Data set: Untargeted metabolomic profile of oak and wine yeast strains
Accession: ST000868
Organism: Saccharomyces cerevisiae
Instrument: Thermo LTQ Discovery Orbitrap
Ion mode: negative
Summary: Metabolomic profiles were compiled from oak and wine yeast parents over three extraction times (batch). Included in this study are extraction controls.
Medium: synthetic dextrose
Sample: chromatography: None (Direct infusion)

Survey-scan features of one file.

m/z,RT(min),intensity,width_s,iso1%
655.595,0.55,2.5e5,3,-
163.843,0.55,1.2e5,7,-
72.841,0.55,8.4e4,4,-
163.902,0.55,7.8e4,4,-
163.866,0.55,7.7e4,6,-
163.933,0.55,6.0e4,4,-
72.836,0.55,4.5e4,7,-
72.856,0.55,4.3e4,6,-
655.430,0.56,3.6e5,4,-
163.881,0.56,7.8e4,6,-
72.819,0.56,7.4e4,5,-
654.948,0.57,2.6e5,5,-
163.789,0.57,1.1e5,3,-
72.795,0.57,9.5e4,3,-
356.997,0.57,3.2e4,5,-
163.832,0.58,1.0e5,7,-
72.787,0.58,5.1e4,13,-
655.181,0.59,4.7e5,4,-
163.872,0.59,8.7e4,7,-
785.716,0.59,6.0e4,13,-
163.820,0.59,9.2e4,11,-
163.815,0.59,7.5e4,4,-
655.053,0.60,3.0e5,2,-
679.505,0.60,5.4e4,8,-
654.976,0.61,4.5e5,4,-
654.911,0.61,2.6e5,4,-
72.788,0.61,8.9e4,3,-
654.602,0.61,7.3e4,2,-
72.765,0.61,4.1e4,5,-
326.559,0.61,3.6e4,4,-
72.776,0.61,3.5e4,5,-
72.745,0.61,2.7e4,2,-
655.117,0.62,3.1e5,4,-
654.927,0.62,2.8e5,3,-
654.871,0.62,2.1e5,4,-
326.599,0.62,2.0e5,6,-
163.759,0.62,7.7e4,7,-
163.714,0.62,7.3e4,3,-
163.709,0.62,4.4e4,5,-
93.035,0.62,3.8e4,7,-
